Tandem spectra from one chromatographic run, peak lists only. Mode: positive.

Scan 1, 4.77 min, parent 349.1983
	349.1941,"999"
	347.2461,"54"
	347.1720,"166"
	347.1221,"62"
	334.2043,"52"
	333.1846,"101"
	327.6549,"68"
	317.1191,"55"
	309.2071,"63"
	263.1424,"51"
	249.2256,"84"
	245.0774,"55"
	187.0780,"69"
	185.1297,"92"
	177.0887,"59"
	175.1105,"51"
	160.0815,"62"
	97.1053,"69"

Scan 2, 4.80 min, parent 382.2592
	365.2427,"155"
	364.2347,"267"
	363.2103,"151"
	360.1704,"157"
	237.1451,"155"
	235.2024,"283"
	167.0665,"205"
	165.1112,"187"
	148.0606,"999"
	137.1403,"179"
	130.0479,"869"
	130.0264,"205"
	128.1172,"179"
	121.1033,"183"
	102.0602,"283"
	99.0455,"157"
	95.0874,"342"
	81.0601,"175"

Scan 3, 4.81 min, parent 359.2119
	341.1888,"228"
	339.2076,"325"
	323.1865,"390"
	247.2316,"211"
	211.0950,"231"
	207.0749,"228"
	189.1139,"329"
	186.1389,"371"
	177.0701,"205"
	169.1074,"303"
	168.0807,"215"
	164.0820,"378"
	163.0790,"999"
	163.0600,"530"
	149.0653,"250"
	125.0951,"332"
	105.0347,"247"
	81.0759,"319"

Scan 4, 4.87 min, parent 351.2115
	351.2115,"999"
	349.1847,"59"
	349.1159,"36"
	283.0571,"29"
	277.2217,"33"
	277.1411,"83"
	263.1262,"40"
	260.1812,"27"
	231.1234,"35"
	225.1229,"27"
	223.0922,"27"
	220.1246,"29"
	215.0068,"31"
	196.1215,"36"
	190.0878,"46"
	167.1081,"27"
	123.0818,"29"
	99.0830,"31"

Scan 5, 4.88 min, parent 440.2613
	440.2547,"230"
	438.2650,"149"
	438.2453,"129"
	423.2514,"188"
	422.3116,"131"
	422.2582,"570"
	422.2085,"166"
	394.2502,"144"
	294.2107,"261"
	293.2102,"999"
	293.1602,"130"
	284.1431,"118"
	275.1951,"105"
	254.1400,"98"
	233.0760,"227"
	148.0584,"419"
	102.0570,"150"
	84.0427,"176"

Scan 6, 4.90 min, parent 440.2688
	438.2954,"593"
	438.2589,"298"
	423.2394,"232"
	422.2475,"753"
	422.2136,"235"
	387.3066,"189"
	294.2234,"286"
	293.2015,"999"
	275.1998,"180"
	271.1875,"198"
	247.0940,"180"
	233.0811,"329"
	195.1022,"335"
	188.1365,"203"
	160.0870,"186"
	151.0525,"300"
	148.0527,"203"
	102.0547,"195"

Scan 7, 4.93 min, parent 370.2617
	368.2486,"115"
	353.2552,"103"
	351.2469,"248"
	350.1993,"103"
	295.2217,"104"
	278.1929,"137"
	277.2133,"116"
	269.1745,"200"
	230.1391,"126"
	229.1460,"999"
	179.1435,"180"
	173.1189,"169"
	159.1129,"168"
	149.0994,"129"
	127.1024,"101"
	123.0787,"116"
	105.0714,"115"
	93.0725,"102"

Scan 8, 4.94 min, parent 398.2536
	398.2531,"999"
	396.3297,"170"
	396.2456,"353"
	396.2056,"140"
	381.2445,"187"
	380.2502,"311"
	380.2216,"171"
	379.2204,"171"
	371.0881,"209"
	353.2569,"146"
	251.1975,"540"
	251.1531,"144"
	242.1760,"171"
	235.1788,"158"
	185.0799,"138"
	159.1233,"156"
	148.0611,"197"
	111.1224,"170"

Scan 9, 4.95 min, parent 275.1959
	273.2273,"810"
	259.2023,"675"
	256.1863,"513"
	241.1892,"580"
	239.1914,"999"
	236.1329,"513"
	235.1618,"891"
	222.2058,"743"
	199.0181,"702"
	167.1073,"540"
	161.1272,"810"
	159.1106,"891"
	154.0570,"526"
	147.0620,"689"
	141.0812,"743"
	101.0452,"810"
	99.0789,"648"
	91.0516,"594"

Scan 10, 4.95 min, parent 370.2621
	370.2630,"999"
	368.2348,"547"
	368.2121,"570"
	353.2589,"469"
	351.2289,"734"
	294.2634,"446"
	277.2028,"485"
	275.1492,"525"
	269.1745,"547"
	252.1387,"542"
	247.2081,"384"
	247.0852,"378"
	229.1436,"971"
	201.0508,"390"
	189.1004,"751"
	183.1080,"604"
	157.1258,"390"
	107.0850,"390"

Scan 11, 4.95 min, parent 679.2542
	677.3502,"50"
	677.3177,"44"
	367.2105,"44"
	366.1439,"126"
	365.1364,"999"
	351.2169,"81"
	338.1105,"94"
	337.2331,"43"
	337.1028,"476"
	335.2156,"70"

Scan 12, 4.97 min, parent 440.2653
	438.3273,"257"
	438.2453,"593"
	424.3508,"248"
	422.2466,"999"
	365.2497,"218"
	353.2009,"215"
	295.2092,"245"
	294.2157,"397"
	293.2119,"951"
	280.1520,"260"
	277.2171,"266"
	275.1971,"384"
	265.2135,"221"
	241.1459,"239"
	233.0738,"723"
	211.1375,"218"
	197.1137,"257"
	125.0635,"230"

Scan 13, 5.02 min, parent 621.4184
	621.4109,"999"
	619.3597,"154"
	619.2941,"125"
	603.3370,"82"
	409.2550,"62"
	371.1574,"80"
	365.1491,"84"
	338.1028,"119"
	337.1029,"237"
	335.2249,"116"
	308.2069,"79"
	308.0944,"297"
	307.1498,"112"
	307.0967,"990"
	304.1180,"62"
	269.2175,"62"
	150.0419,"67"
	143.1071,"84"

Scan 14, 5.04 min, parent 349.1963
	347.1860,"999"
	340.2148,"213"
	333.3128,"261"
	333.2126,"283"
	332.1782,"239"
	331.1683,"279"
	330.1589,"228"
	275.1219,"944"
	241.1764,"250"
	237.0496,"235"
	229.1245,"228"
	215.0232,"206"
	203.1069,"496"
	194.0622,"294"
	187.1277,"213"
	185.1209,"213"
	175.1422,"305"
	127.0814,"206"

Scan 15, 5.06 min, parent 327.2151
	325.1969,"460"
	310.2193,"860"
	308.2117,"609"
	294.2162,"771"
	293.2025,"688"
	291.1947,"539"
	275.1957,"520"
	265.2136,"427"
	235.2043,"780"
	226.1428,"372"
	225.1114,"418"
	208.1451,"488"
	207.1369,"999"
	189.1082,"678"
	183.1174,"353"
	174.1364,"502"
	139.1116,"641"
	137.0930,"520"

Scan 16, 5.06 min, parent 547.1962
	545.3488,"169"
	545.3133,"116"
	544.3542,"76"
	529.3029,"46"
	471.2461,"44"
	374.2661,"52"
	369.2276,"66"
	338.1043,"349"
	337.2384,"86"
	337.1043,"999"
	335.2216,"147"
	311.2545,"44"
	261.1081,"72"
	233.0758,"264"
	233.0495,"93"
	225.1550,"46"
	189.1144,"53"
	185.1315,"44"

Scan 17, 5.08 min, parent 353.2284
	353.2284,"999"
	351.2490,"137"
	351.2101,"557"
	336.2082,"75"
	297.0951,"66"
	293.2138,"75"
	291.2152,"67"
	251.1280,"187"
	249.2101,"74"
	215.1243,"71"
	208.1309,"73"
	204.1771,"67"
	194.1191,"68"
	177.1250,"74"
	168.0815,"65"
	165.1007,"68"
	151.0782,"88"
	109.0981,"65"

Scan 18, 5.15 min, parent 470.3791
	470.3806,"999"
	468.3236,"87"
	468.2664,"66"
	265.1382,"41"
	261.1016,"211"
	237.0814,"39"
	234.0803,"58"
	233.0828,"89"
	227.1597,"40"
	189.1263,"68"
	188.1294,"320"
	188.0892,"63"
	171.1246,"102"
	170.1179,"413"
	170.0851,"45"
	152.1022,"56"
	143.1119,"39"
	109.1005,"44"

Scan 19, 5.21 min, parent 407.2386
	405.2036,"999"
	385.1592,"559"
	367.1786,"398"
	319.1418,"496"
	307.1300,"482"
	259.1857,"433"
	259.0303,"419"
	218.1944,"468"
	217.1852,"440"
	189.1048,"405"
	187.1488,"489"
	177.0582,"461"
	175.1540,"622"
	175.0995,"489"
	139.1033,"454"
	135.0431,"419"
	132.1000,"419"
	102.0238,"398"

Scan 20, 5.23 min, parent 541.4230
	541.4179,"999"
	539.3173,"152"
	335.2102,"307"
	333.1845,"113"
	326.2321,"81"
	270.1421,"78"
	263.2072,"74"
	245.1382,"89"
	238.0732,"77"
	233.0780,"364"
	231.2080,"113"
	227.1285,"76"
	214.1389,"102"
	148.0618,"199"
	131.0529,"94"
	130.1239,"110"
	123.1235,"72"
	119.0895,"78"

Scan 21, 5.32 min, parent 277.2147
	277.2115,"999"
	247.1022,"98"
	241.1425,"90"
	199.1501,"76"
	192.0974,"69"
	182.1017,"75"
	177.1234,"67"
	171.1147,"73"
	163.1157,"81"
	133.1060,"88"
	126.1671,"72"
	122.1019,"75"
	111.0786,"78"
	107.0797,"119"
	105.0631,"73"
	105.0351,"155"
	93.0719,"130"
	91.0507,"62"

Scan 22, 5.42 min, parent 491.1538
	476.1105,"47"
	475.1035,"148"
	389.0938,"51"
	371.0802,"70"
	335.0954,"100"
	334.0954,"999"
	267.0536,"50"
	149.0593,"191"
	105.0331,"110"

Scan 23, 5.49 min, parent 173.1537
	173.1507,"999"
	138.0952,"122"
	103.0759,"159"
	89.0627,"112"

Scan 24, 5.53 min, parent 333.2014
	333.2018,"759"
	331.1988,"56"
	315.1247,"45"
	150.0604,"101"
	149.0585,"999"
	105.0267,"68"

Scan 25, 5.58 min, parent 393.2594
	393.2574,"999"
	391.2380,"145"
	373.2278,"41"
	355.2255,"31"
	339.1535,"31"
	331.0919,"32"
	326.0473,"37"
	279.1902,"46"
	265.2431,"31"
	249.1983,"40"
	233.0754,"42"
	221.1410,"40"
	199.0838,"34"
	173.1297,"36"
	161.1238,"33"
	156.0631,"83"
	150.0244,"41"
	149.0347,"36"

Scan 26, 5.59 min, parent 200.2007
	200.1980,"999"
	182.1577,"54"
	181.1570,"35"
	172.1729,"125"
	141.1414,"69"
	141.0482,"67"
	136.1166,"49"
	130.1072,"58"
	129.0836,"67"
	128.9516,"56"
	102.0938,"53"
	99.1146,"61"
	85.0976,"63"
	85.0840,"13"

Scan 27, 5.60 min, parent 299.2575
	282.2746,"672"
	282.2498,"701"
	281.2104,"913"
	281.1447,"653"
	280.2460,"701"
	279.2327,"816"
	263.2406,"874"
	263.1552,"682"
	245.2056,"634"
	239.2024,"836"
	223.2107,"528"
	198.1481,"730"
	163.1480,"893"
	149.1278,"548"
	141.1329,"567"
	141.0547,"625"
	137.1266,"999"
	111.1149,"615"

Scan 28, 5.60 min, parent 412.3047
	412.2987,"999"
	395.2754,"55"
	394.2872,"131"
	377.2897,"57"
	313.2610,"57"
	303.2314,"63"
	297.2285,"49"
	296.2013,"70"
	294.1980,"54"
	238.1831,"63"
	200.1009,"56"
	173.1024,"49"
	149.0577,"141"
	148.0573,"672"
	142.0496,"52"
	130.0500,"716"
	115.0781,"58"
	102.0542,"127"

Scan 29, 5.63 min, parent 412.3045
	412.3008,"902"
	410.3541,"418"
	410.3246,"356"
	410.2839,"256"
	410.2525,"337"
	296.2176,"360"
	294.2374,"267"
	251.1381,"275"
	194.1002,"263"
	189.1190,"271"
	150.0641,"325"
	148.0602,"902"
	139.1113,"438"
	130.0497,"999"
	121.1083,"275"
	121.0981,"283"
	109.1026,"302"
	97.0310,"329"

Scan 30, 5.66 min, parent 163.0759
	163.0733,"948"
	145.0950,"108"
	107.0682,"326"
	105.0322,"999"

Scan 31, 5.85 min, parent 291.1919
	291.1908,"999"
	289.2430,"11"
	289.1448,"10"
	275.2003,"11"
	273.1860,"14"
	256.0201,"10"
	255.2523,"12"
	251.0728,"8"
	245.1594,"8"
	218.2033,"9"
	191.1360,"9"
	185.1284,"11"
	176.1518,"8"
	167.1322,"7"
	125.0576,"9"
	97.0657,"20"
	95.0448,"11"
	93.0690,"8"

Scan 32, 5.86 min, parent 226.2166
	226.2136,"999"
	211.0996,"96"
	210.1911,"92"
	209.1818,"195"
	209.1529,"101"
	207.0651,"70"
	192.1881,"104"
	191.1715,"157"
	189.1644,"101"
	167.1494,"80"
	144.9812,"77"
	129.0788,"90"
	125.0839,"73"
	115.0410,"120"
	114.0908,"89"
	111.1195,"96"
	97.0997,"99"
	95.0874,"134"

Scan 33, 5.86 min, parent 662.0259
	662.0268,"999"
	392.2422,"65"
	391.2501,"221"
	391.2147,"127"
	366.1384,"95"
	365.1343,"384"
	363.2516,"79"
	353.2089,"130"
	347.1612,"470"
	337.1023,"349"
	335.2159,"78"
	333.2008,"88"
	331.2296,"129"
	319.2231,"69"
	318.2344,"90"
	313.2128,"70"
	276.0648,"77"
	86.0955,"92"

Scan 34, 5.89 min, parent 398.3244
	398.3194,"999"
	396.3203,"143"
	396.2707,"120"
	380.2833,"107"
	334.2218,"125"
	316.1093,"108"
	295.2167,"104"
	294.1864,"117"
	293.1288,"118"
	279.2305,"148"
	241.1967,"108"
	165.7953,"107"
	163.1398,"99"
	118.0373,"105"
	111.0804,"100"
	101.0681,"146"
	100.0798,"113"
	85.0149,"141"

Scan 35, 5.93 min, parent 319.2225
	319.2212,"999"
	317.2112,"133"
	317.1501,"60"
	303.1833,"30"
	301.2174,"93"
	301.1769,"33"
	299.3269,"36"
	285.2194,"47"
	284.2009,"39"
	281.2798,"27"
	279.2368,"36"
	275.0543,"26"
	216.9422,"38"
	152.0735,"41"
	151.0747,"46"
	150.0612,"62"
	111.1156,"40"
	94.0595,"31"

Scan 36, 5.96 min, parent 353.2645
	351.2253,"829"
	309.0325,"560"
	297.2494,"463"
	279.2392,"999"
	275.1878,"886"
	263.2394,"447"
	261.2111,"707"
	225.1865,"528"
	191.1806,"553"
	183.1367,"520"
	169.1516,"821"
	151.1470,"455"
	141.1205,"488"
	123.0827,"569"
	107.0773,"504"
	105.0357,"682"
	95.0879,"707"
	91.0495,"496"

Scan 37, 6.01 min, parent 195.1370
	195.1355,"999"
	179.1385,"166"
	167.1492,"109"
	160.1102,"89"
	159.1177,"87"
	152.0573,"84"
	135.0840,"91"
	133.1048,"173"
	121.0595,"183"
	118.0702,"87"
	113.1036,"92"
	96.0791,"111"
	95.0808,"182"
	94.0727,"86"
	91.0577,"140"
	83.0833,"135"
	81.0750,"92"
	81.0514,"94"

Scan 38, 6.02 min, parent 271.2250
	271.2231,"999"
	255.2087,"107"
	253.2176,"364"
	236.1800,"125"
	235.2024,"419"
	219.2162,"85"
	217.1999,"288"
	211.1745,"106"
	171.1388,"89"
	165.1268,"268"
	151.1432,"106"
	137.0880,"100"
	125.1292,"144"
	113.0896,"122"
	111.1191,"129"
	107.0881,"104"
	97.0990,"135"
	95.0879,"115"

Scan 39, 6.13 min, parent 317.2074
	317.2061,"999"
	315.1239,"18"
	298.2065,"35"
	297.2278,"25"
	280.1776,"32"
	279.2253,"13"
	279.1807,"27"
	256.1485,"12"
	234.1953,"18"
	181.1313,"32"
	158.0922,"35"
	157.0485,"26"
	152.1302,"10"
	151.0632,"30"
	150.0652,"105"
	150.0324,"27"
	149.0571,"231"
	149.0024,"27"

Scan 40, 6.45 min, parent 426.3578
	426.3556,"999"
	424.3158,"24"
	424.1813,"90"
	407.3322,"29"
	367.2906,"45"
	339.2153,"21"
	283.1725,"25"
	265.2560,"23"
	247.2493,"19"
	211.1477,"20"
	205.2020,"18"
	180.9844,"20"
	177.1185,"18"
	143.0883,"18"
	135.1141,"30"
	107.0800,"19"
	97.0691,"19"
	85.0305,"50"

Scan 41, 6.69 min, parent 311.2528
	311.2523,"999"
	309.1961,"26"
	295.2181,"32"
	294.1865,"32"
	293.2111,"118"
	291.1765,"27"
	277.2220,"30"
	275.2478,"32"
	266.2823,"33"
	265.2409,"29"
	261.0967,"31"
	238.1773,"43"
	236.1999,"28"
	223.1234,"39"
	197.1492,"67"
	187.1448,"26"
	99.0867,"44"
	95.0874,"36"

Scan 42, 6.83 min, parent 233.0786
	233.0751,"999"
	207.7402,"16"
	140.7730,"30"

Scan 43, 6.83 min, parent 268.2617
	268.2597,"999"
	262.0279,"16"
	260.8463,"19"
	251.1915,"37"
	239.2268,"36"
	233.1552,"34"
	227.1712,"34"
	223.2006,"40"
	187.1516,"82"
	185.1281,"33"
	178.1182,"33"
	170.1551,"44"
	170.1006,"28"
	128.1037,"44"
	124.1120,"52"
	122.1060,"42"
	115.1066,"20"
	114.0898,"32"

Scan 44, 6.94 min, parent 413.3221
	413.3178,"999"
	411.3525,"33"
	411.3180,"40"
	397.3112,"61"
	397.2807,"36"
	395.2978,"20"
	395.1838,"25"
	393.3470,"21"
	379.2907,"33"
	367.2696,"21"
	282.1954,"23"
	253.1983,"19"
	195.0970,"19"
	148.0611,"111"
	148.0134,"24"
	130.0538,"45"
	123.1128,"20"
	84.0471,"40"

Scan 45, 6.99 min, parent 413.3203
	413.3207,"999"
	411.3599,"40"
	411.2997,"34"
	411.2552,"40"
	397.2993,"18"
	394.2711,"18"
	377.3165,"21"
	296.1942,"28"
	293.2074,"33"
	265.2473,"25"
	261.2134,"26"
	231.0898,"20"
	185.1237,"21"
	148.0607,"238"
	131.0582,"32"
	130.0484,"197"
	102.0543,"82"
	85.0963,"22"

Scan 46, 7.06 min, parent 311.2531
	311.2519,"999"
	309.3215,"68"
	293.2896,"107"
	293.2030,"125"
	277.2068,"67"
	276.2880,"74"
	275.1973,"61"
	271.2638,"66"
	270.0304,"57"
	262.7664,"61"
	259.2129,"99"
	245.1701,"61"
	227.2153,"60"
	195.1649,"83"
	191.1829,"66"
	167.1404,"58"
	99.1250,"85"
	85.1054,"101"

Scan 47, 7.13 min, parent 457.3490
	457.3454,"999"
	455.3979,"48"
	455.3556,"77"
	455.3162,"58"
	454.3819,"46"
	438.3720,"29"
	437.3814,"105"
	436.3842,"55"
	436.3537,"42"
	326.2914,"40"
	325.2837,"75"
	317.2032,"31"
	279.2309,"28"
	245.2227,"42"
	229.2070,"25"
	139.1195,"31"
	123.1208,"31"
	95.0847,"26"

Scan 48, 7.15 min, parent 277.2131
	277.2108,"999"
	275.1612,"59"
	261.2209,"154"
	259.1928,"119"
	259.1692,"84"
	241.1785,"40"
	207.1302,"68"
	201.0192,"55"
	191.0594,"86"
	175.1389,"75"
	163.1089,"77"
	161.1360,"94"
	139.1162,"77"
	117.0657,"55"
	93.0604,"94"

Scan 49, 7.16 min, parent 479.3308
	479.3279,"999"
	477.3151,"458"
	477.2141,"216"
	337.2349,"186"
	336.2302,"190"
	325.2002,"336"
	319.2259,"200"
	311.1769,"273"
	235.1364,"163"
	222.1160,"369"
	221.1107,"407"
	214.0806,"191"
	207.0988,"424"
	183.0985,"251"
	182.0977,"182"
	167.0671,"339"
	137.0644,"184"
	123.0818,"313"

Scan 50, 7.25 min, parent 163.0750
	163.0719,"999"
	106.0332,"196"
	105.0384,"240"

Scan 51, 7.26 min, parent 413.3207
	413.3179,"999"
	411.3598,"107"
	411.3005,"140"
	395.3725,"150"
	395.3412,"72"
	394.3623,"156"
	281.2422,"70"
	277.2140,"86"
	222.2235,"71"
	205.1810,"81"
	201.1351,"74"
	177.1303,"102"
	161.1341,"71"
	159.1149,"72"
	157.1088,"118"
	148.0603,"144"
	97.0631,"74"
	96.0849,"84"

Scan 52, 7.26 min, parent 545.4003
	545.4007,"999"
	543.3729,"25"
	543.2943,"12"
	507.3284,"12"
	433.3118,"10"
	379.2089,"12"
	375.2557,"12"
	339.2830,"10"
	337.1017,"75"
	337.0582,"19"
	333.2183,"12"
	321.2064,"10"
	313.2274,"10"
	311.2438,"13"
	252.1909,"15"
	236.1502,"11"
	233.0595,"13"
	151.0754,"10"

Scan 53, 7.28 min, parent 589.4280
	589.4244,"999"
	587.3800,"89"
	587.2999,"102"
	587.1547,"32"
	412.3572,"43"
	411.3547,"130"
	393.3369,"35"
	309.2232,"34"
	295.2308,"56"
	291.2005,"34"
	279.2366,"34"
	277.2126,"122"
	233.0793,"115"
	221.1155,"36"
	211.1335,"32"
	177.1602,"33"
	175.1114,"49"
	165.0438,"37"

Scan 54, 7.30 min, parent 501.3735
	501.3737,"999"
	499.3412,"38"
	498.2754,"36"
	483.3460,"18"
	482.3375,"44"
	481.3456,"92"
	481.2875,"17"
	386.1495,"15"
	317.2055,"19"
	312.2564,"21"
	311.2567,"124"
	246.1378,"22"
	245.1329,"103"
	228.1396,"17"
	227.1286,"64"
	203.1457,"15"
	189.1071,"34"
	95.0852,"14"

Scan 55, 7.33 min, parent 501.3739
	501.3764,"999"
	499.3986,"38"
	499.3521,"77"
	498.3499,"26"
	482.3623,"92"
	481.3577,"194"
	481.3190,"83"
	315.1780,"38"
	312.2505,"38"
	311.2521,"178"
	311.2177,"42"
	297.2502,"27"
	247.1371,"27"
	246.1386,"41"
	245.1368,"137"
	237.2081,"28"
	227.1282,"231"
	189.1122,"35"

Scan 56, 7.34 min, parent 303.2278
	303.2254,"999"
	301.2477,"39"
	301.1493,"77"
	259.1128,"61"
	201.1626,"67"
	165.0951,"91"
	164.1431,"60"
	145.0910,"78"
	109.0787,"86"

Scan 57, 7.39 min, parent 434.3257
	434.3300,"999"
	432.3215,"157"
	419.2221,"134"
	417.3301,"171"
	417.2191,"127"
	416.3618,"253"
	397.3354,"140"
	386.3558,"209"
	353.2678,"127"
	322.2141,"144"
	233.0779,"178"
	205.1102,"130"
	189.1576,"222"
	164.0847,"119"
	152.0705,"132"
	147.1066,"148"
	141.0520,"148"
	131.0863,"159"

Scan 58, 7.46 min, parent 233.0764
	233.0754,"999"
	177.0689,"27"
	135.1068,"9"
	105.0704,"31"

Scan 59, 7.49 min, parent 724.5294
	721.4594,"55"
	707.5247,"41"
	706.5143,"97"
	606.4483,"46"
	534.4230,"49"
	413.2981,"94"
	412.3044,"254"
	412.2330,"59"
	394.2760,"44"
	295.2224,"152"
	278.2217,"181"
	277.2154,"999"
	260.2106,"43"
	259.2051,"53"
	189.1096,"55"
	148.0591,"105"

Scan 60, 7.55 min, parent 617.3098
	617.3104,"999"
	615.5192,"55"
	615.4189,"124"
	602.4320,"37"
	562.2626,"37"
	561.2422,"46"
	543.2258,"43"
	389.1697,"53"
	339.2829,"48"
	317.1724,"71"
	316.1032,"44"
	315.0927,"221"
	315.0457,"36"
	287.1064,"48"
	275.0363,"46"
	269.1292,"206"
	259.0371,"125"
	195.0603,"37"

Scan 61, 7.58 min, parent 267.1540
	267.1571,"999"
	250.2435,"123"
	250.1578,"117"
	249.1516,"277"
	230.1225,"120"
	213.0820,"151"
	210.1075,"151"
	209.1181,"126"
	206.1199,"129"
	191.0939,"132"
	189.1238,"151"
	168.1437,"186"
	163.0692,"44"
	155.1000,"180"
	139.1030,"167"
	113.0944,"76"

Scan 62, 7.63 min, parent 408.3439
	408.3471,"908"
	391.3394,"553"
	313.2622,"439"
	295.2377,"613"
	293.2867,"522"
	283.2471,"568"
	265.2500,"999"
	265.2307,"545"
	265.1344,"568"
	231.1382,"447"
	231.1212,"522"
	189.1310,"454"
	181.1905,"454"
	163.1367,"492"
	143.1655,"492"
	111.1163,"401"
	99.0720,"416"
	95.0810,"401"

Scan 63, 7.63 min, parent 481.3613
	481.3593,"999"
	479.3459,"430"
	479.2793,"257"
	479.1620,"113"
	463.3480,"192"
	293.2055,"240"
	261.0925,"123"
	249.1436,"134"
	247.1547,"115"
	229.1413,"150"
	224.0435,"107"
	223.1934,"122"
	183.1623,"116"
	170.1150,"123"
	168.1304,"104"
	144.0738,"102"
	108.0391,"107"
	97.0617,"111"

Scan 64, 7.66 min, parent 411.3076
	411.3083,"999"
	409.3413,"140"
	409.2707,"764"
	394.2878,"110"
	351.3415,"112"
	324.2833,"108"
	321.2067,"108"
	284.2226,"138"
	277.2129,"174"
	265.2363,"103"
	265.1694,"149"
	253.1818,"103"
	235.1790,"123"
	198.1808,"112"
	175.1209,"125"
	171.1237,"127"
	148.0588,"112"
	121.0834,"144"

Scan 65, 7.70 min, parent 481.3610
	481.3602,"301"
	479.3946,"130"
	479.3385,"999"
	478.3943,"91"
	478.3398,"61"
	478.3136,"87"
	465.3619,"76"
	349.1411,"68"
	294.2174,"85"
	285.1805,"60"
	273.1866,"70"
	207.0868,"67"
	201.1187,"91"
	200.1304,"71"
	185.1246,"76"
	183.1096,"68"
	178.1182,"93"
	168.1367,"116"

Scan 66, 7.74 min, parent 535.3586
	535.3619,"999"
	533.3815,"464"
	533.3112,"97"
	532.4209,"69"
	532.3562,"64"
	519.3942,"47"
	519.3240,"46"
	317.2070,"52"
	311.2516,"55"
	307.2454,"62"
	295.2592,"47"
	281.1301,"52"
	227.1313,"57"
	221.0962,"46"
	210.1859,"46"
	201.1352,"48"
	142.1231,"49"
	122.0899,"49"

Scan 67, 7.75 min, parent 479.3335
	479.3339,"999"
	477.3302,"161"
	477.3065,"203"
	460.3815,"48"
	459.3317,"76"
	311.2321,"69"
	295.2585,"73"
	291.1845,"50"
	253.1719,"45"
	250.1165,"46"
	213.1631,"65"
	195.0937,"82"
	177.1567,"52"
	177.1160,"47"
	159.1079,"55"
	143.0864,"44"
	138.0550,"45"
	107.0925,"49"

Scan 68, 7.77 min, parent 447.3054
	447.3034,"448"
	445.3680,"530"
	445.2734,"88"
	445.2303,"350"
	428.3688,"182"
	427.3566,"160"
	427.3213,"160"
	410.3493,"94"
	409.3283,"110"
	306.2797,"84"
	304.2304,"447"
	303.2297,"999"
	273.1793,"113"
	259.0357,"107"
	227.1437,"103"
	179.0662,"96"
	167.0688,"149"
	165.0780,"80"

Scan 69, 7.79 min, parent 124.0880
	124.0881,"999"
	123.1006,"87"

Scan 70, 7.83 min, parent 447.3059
	447.3045,"52"
	445.3658,"72"
	445.3260,"46"
	445.2303,"160"
	304.2323,"180"
	303.2285,"999"
	167.0685,"100"

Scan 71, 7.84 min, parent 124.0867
	124.0866,"999"
	106.2613,"60"

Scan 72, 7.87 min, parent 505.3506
	505.3491,"999"
	503.3626,"221"
	503.3355,"201"
	466.3201,"53"
	465.3285,"89"
	448.4256,"59"
	394.2509,"78"
	355.2829,"54"
	327.2518,"64"
	293.2079,"81"
	244.1032,"68"
	229.1525,"120"
	229.1228,"53"
	213.1558,"51"
	189.1116,"52"
	175.1113,"59"
	143.0861,"67"
	95.0898,"50"

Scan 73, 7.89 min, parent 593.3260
	593.3239,"999"
	591.4221,"273"
	591.3872,"198"
	591.2997,"171"
	590.3976,"175"
	590.3464,"206"
	539.2783,"146"
	537.2706,"240"
	297.2534,"156"
	293.1932,"363"
	280.2271,"167"
	279.2202,"213"
	263.2294,"242"
	221.1434,"177"
	139.1562,"169"
	128.1063,"146"
	125.0901,"144"
	99.0868,"161"

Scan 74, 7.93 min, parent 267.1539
	267.1526,"999"
	265.2594,"124"
	265.2281,"137"
	249.1796,"155"
	248.2559,"109"
	247.2436,"79"
	233.1186,"127"
	205.1131,"162"
	191.1597,"124"
	122.1033,"152"
	99.0402,"185"

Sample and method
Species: Homo sapiens
Acquired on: maXis
Preparation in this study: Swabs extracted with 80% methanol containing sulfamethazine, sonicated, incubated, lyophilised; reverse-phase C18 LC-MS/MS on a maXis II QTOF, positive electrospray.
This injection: extract: 80% methanol; method: reverse phase C18, positive ESI, maXis II; treatment: decomposition of donor body outdoors; clinical group: deceased; material: skin swab
Study: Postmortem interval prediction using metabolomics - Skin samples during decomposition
